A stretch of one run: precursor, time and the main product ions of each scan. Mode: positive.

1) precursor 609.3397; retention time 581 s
60-100%	609.342
5-25%	123.018 153.033 181.064 191.015 220.074 233.108 235.120 239.072 266.996 267.096 277.122 293.126 311.176 345.012 352.146 377.150 389.259 421.186 429.340 444.968 501.273 568.856 573.020 607.277 607.318 607.379 607.419

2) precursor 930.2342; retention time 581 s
60-100%	930.230
25-60%	299.049
5-25%	149.021 224.083 235.049 239.072 256.112 261.054 267.919 299.074 345.076 348.957 351.164 355.051 371.106 379.310 441.261 447.109 461.176 475.844 503.128 509.360 523.182 579.310 582.860 808.248 837.466 927.743

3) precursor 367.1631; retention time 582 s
60-100%	181.062 365.182 367.164
25-60%	221.100 237.094 365.142
5-25%	80.915 90.949 123.017 137.031 156.106 163.051 177.060 193.179 223.075 235.082 235.108 253.092 263.147 279.144 279.162 299.132 309.154 309.191 319.214 327.129 329.160 365.122

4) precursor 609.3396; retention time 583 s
60-100%	609.340
5-25%	80.921 123.015 181.067 209.060 246.209 247.073 277.096 279.104 281.078 335.168 340.147 563.326 606.454 607.290
0-5%	182.137 183.019 221.106 223.040 237.101 252.859 264.086 299.976 303.945 307.132 342.051 349.197 437.213

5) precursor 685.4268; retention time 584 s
60-100%	216.907 683.325 683.420 683.560
25-60%	101.042 181.061 183.042 198.063 206.877 209.059 218.894 249.097 271.103 295.139 307.139 311.129 365.186 381.156 397.176 405.094 407.218 419.229 437.196 438.981 461.247 473.438 501.219 516.844

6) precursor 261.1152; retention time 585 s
60-100%	261.117
5-25%	90.946 138.078 191.875
0-5%	82.915 91.948 101.033 134.982 162.977 186.978 203.071 216.049 220.118 221.021 232.142 259.109

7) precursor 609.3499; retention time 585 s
60-100%	609.341
5-25%	90.948 123.016 151.054 173.071 174.063 179.087 191.015 191.081 199.171 205.030 216.907 221.099 223.074 258.878 276.155 295.104 307.140 359.169 442.979 489.219 606.427 607.294 607.433
0-5%	150.971 263.140 264.148 401.227

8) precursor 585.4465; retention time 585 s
60-100%	585.451
5-25%	138.040 155.047 156.964 169.063 175.974 177.033 207.053 214.978 236.123 237.087 241.052 267.109 281.120 292.955 295.131 296.821 321.181 325.154 373.257 376.722 413.198 442.196 463.220 482.948 583.170 583.286 583.349

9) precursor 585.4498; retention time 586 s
60-100%	585.453
5-25%	80.916 132.962 148.015 226.933 245.040 248.870 305.979 307.138 311.128 329.144 339.102 342.201 370.957 379.189 382.184 435.061 439.192 451.053 455.145 519.266 519.775 530.384 582.418 583.297 583.344 583.396 583.884

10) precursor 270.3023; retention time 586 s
60-100%	270.301
5-25%	117.041 132.965 149.059 171.034 181.065 197.065
0-5%	111.013 111.085 125.033 151.047 165.066 186.194 195.041 200.989 203.044 215.010 223.152 224.987 227.240 251.131 254.125

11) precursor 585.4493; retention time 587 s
60-100%	585.446
5-25%	107.940 181.066 283.101 544.947 582.478 583.224 583.308
0-5%	123.023 146.977 180.059 191.051 211.036 238.081 252.727 253.879 254.093 268.120 341.061 353.787 405.085 473.308 481.126 523.339 525.304 529.379 530.377 583.381

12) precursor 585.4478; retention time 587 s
60-100%	585.451
5-25%	193.065 209.058 216.906 226.937 311.136 529.385 531.272 539.024 582.330 583.297 583.335
0-5%	87.014 137.032 149.033 184.919 200.089 253.050 293.983 297.112 316.836 343.066 348.816 351.117 386.983 433.257 440.288 525.308

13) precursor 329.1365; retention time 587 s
60-100%	123.016 255.107
25-60%	90.948 137.032 183.043 327.112 327.164
5-25%	82.913 95.017 124.998 158.943 163.888 164.060 165.067 173.113 179.083 181.066 184.048 196.025 213.093 229.078 239.084 245.060 245.179 247.162 273.093 283.071 327.326

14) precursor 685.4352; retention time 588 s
60-100%	685.441
5-25%	80.916 182.068 197.067 216.914 219.083 232.086 250.111 261.030 290.937 295.148 311.133 323.150 347.169 359.027 379.148 383.159 402.179 513.270 542.202 611.484 672.669 682.346 682.992 683.315 683.351 683.430 683.632

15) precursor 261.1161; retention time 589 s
60-100%	261.116
5-25%	90.946 165.070 189.076 205.005 227.008
0-5%	203.005 215.141 216.082 218.116 234.989 243.053 245.120

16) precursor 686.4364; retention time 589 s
60-100%	686.445
25-60%	172.998
5-25%	101.044 157.103 167.051 176.040 178.959 181.061 195.085 235.121 237.093 256.878 267.105 269.135 295.138 315.184 323.129 341.156 368.145 381.172 387.193 413.206 458.282 561.308 569.012 599.536 683.334 683.479

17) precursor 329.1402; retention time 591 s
60-100%	90.947 327.131 327.166
25-60%	123.016 137.032 183.043 197.061 255.106
5-25%	79.991 80.917 82.979 95.017 97.032 124.997 138.041 158.942 165.031 181.065 184.871 191.014 195.082 205.025 245.868 253.088 261.053 271.106 273.093 327.339

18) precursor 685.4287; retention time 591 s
60-100%	685.435
5-25%	189.994 323.133 335.133 342.797 459.220 683.345 683.617
0-5%	181.065 191.051 208.117 251.112 252.864 291.214 297.171 305.835 336.126 343.173 369.176 380.209 449.174 459.414 563.462 620.989 625.388 628.628 682.349 683.531

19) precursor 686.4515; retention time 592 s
60-100%	686.443
5-25%	123.016 132.961 189.030 189.053 192.927 241.076 269.118 270.977 279.105 287.076 287.108 320.149 337.186 367.103 371.209 381.236 444.991 483.221 503.458 515.286 641.577 648.956 683.263 683.346 683.455 683.607 684.371

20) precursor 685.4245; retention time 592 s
60-100%	683.338 683.588
25-60%	107.021 165.024 181.064 184.870 210.064 215.009 216.898 243.104 295.138 299.092 311.113 323.133 349.217 367.164 383.166 389.104 397.176 407.293 408.236 439.185 457.193 471.425 515.266 584.920 600.579 600.718

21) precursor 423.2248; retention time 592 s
60-100%	423.230
25-60%	421.215
5-25%	83.016 90.945 108.058 137.030 151.052 151.128 158.978 167.009 177.074 181.057 191.009 193.069 205.064 236.087 237.083 251.071 253.099 257.101 272.101 293.125 305.157 309.158 352.166 354.055 365.152 421.296

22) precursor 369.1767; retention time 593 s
60-100%	369.177
25-60%	123.015 183.040 237.094 279.102 367.164 367.198
5-25%	115.022 138.040 177.068 180.090 195.061 195.086 219.112 222.070 223.075 231.078 254.129 266.991 268.945 296.140 303.028 307.103 307.137 309.221 311.122 319.102 332.185

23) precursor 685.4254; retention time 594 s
60-100%	239.982 251.105 329.149 382.190 683.433 683.569
25-60%	124.021 124.064 132.963 136.985 144.041 176.018 184.868 191.047 193.056 225.911 242.925 245.096 255.104 282.024 340.120 366.190 394.200 423.214 458.945 628.491 671.387 683.502

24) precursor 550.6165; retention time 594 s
60-100%	298.333
25-60%	299.339
5-25%	143.022 179.049 186.978 189.029 191.009 195.080 205.065 207.082 210.061 240.990 251.103 253.093 265.087 279.116 298.981 304.207 312.910 369.076 369.193 375.164 433.966 435.976 491.405 501.319 534.939 547.505

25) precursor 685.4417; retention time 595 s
60-100%	685.435
5-25%	183.043 421.158 683.565
0-5%	80.919 90.947 113.032 148.081 160.995 197.065 198.057 217.910 235.132 248.049 250.110 287.067 307.104 307.139 309.060 313.136 329.164 386.171 497.140 515.061 567.246 625.328 683.029 683.278

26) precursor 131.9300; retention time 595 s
60-100%	121.941
5-25%	103.928
0-5%	123.940

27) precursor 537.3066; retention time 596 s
60-100%	535.250 535.284 537.299
25-60%	123.014 124.057 179.050 217.108 256.246 284.318 287.116 297.119 367.210 497.388 501.242 533.204 534.368 535.329
5-25%	110.007 185.016 318.202 369.017 380.051 431.278 437.221 471.256 477.243 500.055 535.407

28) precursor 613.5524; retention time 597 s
60-100%	610.347 611.333 613.552
25-60%	197.060 351.161
5-25%	137.031 179.047 209.062 259.110 291.144 293.169 297.087 307.128 321.160 323.143 326.872 349.183 369.179 373.863 385.878 437.143 440.925 453.115 465.204 495.235 499.254 571.304 582.221

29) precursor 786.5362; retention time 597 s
60-100%	122.068 124.059
25-60%	125.064 663.453
5-25%	137.033 155.046 197.058 217.059 235.120 238.106 243.045 251.033 310.065 339.164 383.151 393.136 395.164 495.263 551.326 553.327 554.424 664.466 665.456 673.341 783.363 783.415 783.719 784.170

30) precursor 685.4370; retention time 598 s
60-100%	685.437
0-5%	175.013

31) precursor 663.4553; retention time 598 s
60-100%	495.259 551.327
25-60%	327.067 383.132 439.197 607.386 663.461
5-25%	82.912 137.108 158.941 177.072 179.045 180.054 231.054 266.154 272.969 307.093 317.041 317.089 369.177 401.208 435.147 440.196 552.330 608.401 661.312 661.337 661.482

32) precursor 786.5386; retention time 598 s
60-100%	122.070 124.061
5-25%	123.074 125.066 156.966 367.149 383.132 407.182 439.199 495.256 551.320 607.391 663.460 664.467 783.702
0-5%	176.991 351.150 357.148 441.120 483.357 517.382 553.331 569.876 665.458 666.494 783.177 783.497 784.191

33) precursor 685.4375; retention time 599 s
60-100%	685.438
0-5%	685.273 685.342

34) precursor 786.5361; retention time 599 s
60-100%	122.071 124.061
25-60%	495.263 663.455 664.455
5-25%	125.065 178.981 217.028 226.943 265.052 327.068 333.084 383.131 406.325 439.187 497.266 551.330 607.395 629.148 665.468 733.433 783.438
0-5%	108.025 123.064 311.120 363.147 406.220 439.216

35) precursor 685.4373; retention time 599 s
60-100%	685.437

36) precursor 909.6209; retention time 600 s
60-100%	247.152
25-60%	124.061
5-25%	248.154 685.440 686.443
0-5%	125.060 206.122 207.108 244.136 245.081 400.955 401.088 448.971 481.206 864.885 895.945 906.874

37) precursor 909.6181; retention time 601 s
60-100%	247.151
25-60%	124.061
5-25%	125.063 248.153 685.438
0-5%	148.061 165.091 198.976 202.971 206.118 212.993 226.932 228.992 243.924 245.082 253.134 295.074 337.151 410.152 444.966 458.233 686.462 688.479 747.112 896.634 906.470

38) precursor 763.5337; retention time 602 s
60-100%	101.042
5-25%	102.046 102.098 167.095 181.064 197.063 215.122 216.906 223.068 228.907 237.098 287.116 315.133 329.148 341.167 343.211 385.190 389.187 398.199 425.206 441.151 447.890 477.251 608.314 691.381 759.976 760.645 761.447

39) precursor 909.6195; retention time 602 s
60-100%	247.151
25-60%	124.061
5-25%	125.064 248.154 273.098 453.213 685.457 686.435
0-5%	80.920 126.026 188.969 201.034 227.052 236.876 247.072 251.141 267.161 285.161 305.162 329.121 351.191 406.951 411.158 488.870 518.028 678.948 817.809 907.496

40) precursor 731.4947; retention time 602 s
60-100%	687.442
25-60%	686.440
5-25%	685.442 687.382 688.439 729.645
0-5%	146.985 174.082 189.033 200.994 204.971 211.079 223.084 226.935 267.108 283.105 295.107 299.092 341.023 371.151 387.163 421.080 513.215 676.478 689.455 729.398 729.473 729.692

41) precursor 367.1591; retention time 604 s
60-100%	80.915 123.013 139.014 181.065 237.096 265.127 309.120 310.167 365.144 365.185
25-60%	93.004 124.932 134.045 153.145 184.870 193.066 195.078 205.066 257.062 259.768 279.104 279.142 291.225 292.114 303.133 307.138 311.137
5-25%	116.037

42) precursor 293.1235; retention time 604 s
60-100%	158.940 293.122
25-60%	90.947 123.015 226.938 291.152
5-25%	81.994 124.996 154.069 155.995 156.969 170.050 179.049 205.137 206.062 207.080 212.087 219.122 225.096 235.005 235.074 235.116 237.091 238.097 274.178 291.116 291.189 291.227

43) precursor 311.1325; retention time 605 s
60-100%	309.120
25-60%	80.915 82.914 123.017 137.034 169.025 181.068 183.040 237.092 309.154 309.211
5-25%	85.069 90.946 97.037 107.940 143.923 163.090 181.187 193.064 195.084 197.063 226.933 242.926 249.132 251.107 253.135 275.264 293.284

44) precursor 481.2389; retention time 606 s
60-100%	481.245
25-60%	479.257
5-25%	123.015 124.058 139.014 158.943 167.054 175.012 191.126 209.066 249.097 251.072 255.087 293.127 293.158 324.135 349.146 351.156 351.204 359.217 405.298 421.208 421.256 450.240 478.161 479.179 479.222 479.312

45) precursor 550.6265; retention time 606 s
60-100%	550.628
0-5%	107.939 123.014 145.974 174.976 175.010 177.070 181.061 216.902 226.937 243.923 289.126 295.138 296.319 298.333 298.939 300.965 323.130 339.124 349.072 351.165 488.535 489.428 510.944 541.151 547.370 548.249 548.615

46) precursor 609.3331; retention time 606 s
60-100%	609.339
5-25%	80.917 123.016 138.039 162.002 166.071 182.873 184.965 205.026 221.100 239.118 253.085 267.104 279.106 297.155 299.117 316.866 407.196 434.180 460.253 487.268 568.971 607.306 607.392
0-5%	82.916 119.057 268.951 281.105

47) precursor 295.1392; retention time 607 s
60-100%	226.934 295.140
25-60%	90.947 123.016 158.942 237.092
5-25%	80.917 112.090 123.048 129.964 137.032 163.089 195.080 205.064 208.086 210.884 221.102 235.069 235.115 238.100 248.153 254.265 255.961 259.036 293.087 293.126 293.167 293.197

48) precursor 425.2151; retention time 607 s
60-100%	423.195 425.211
25-60%	80.915 423.221
5-25%	90.948 123.013 161.068 177.072 179.079 183.047 191.020 193.032 235.114 237.098 247.077 249.128 253.087 255.106 273.026 280.147 281.119 284.905 346.162 363.141 363.198 364.974 367.203 417.900

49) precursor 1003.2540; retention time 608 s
60-100%	1003.245
25-60%	371.098
5-25%	149.020 184.960 191.010 207.012 216.912 223.046 226.862 266.983 268.981 281.036 282.904 299.046 356.063 357.064 359.026 372.097 373.102 374.082 430.105 446.123 477.387 479.212 579.032 852.052 949.454 1000.291

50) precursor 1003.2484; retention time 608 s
60-100%	1003.247
25-60%	445.120
5-25%	131.059 161.002 239.076 255.106 266.985 281.045 281.087 299.049 311.124 323.096 355.068 359.019 371.094 371.190 373.090 384.220 429.083 431.081 505.119 519.987 541.175 563.433 770.974 894.812 999.940 1000.285

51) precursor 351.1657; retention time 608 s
60-100%	351.170
25-60%	349.178
5-25%	80.917 89.939 90.944 99.017 102.985 103.027 122.038 123.012 135.056 148.996 158.940 163.061 181.027 181.063 184.980 195.067 207.122 215.033 216.907 223.080 226.935 236.077 247.086 263.053 265.126 271.083

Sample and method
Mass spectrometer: maXis
Run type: blank
Title: 20200205 FecalKit LCMS Evaluation
Tags: fecal, swabs
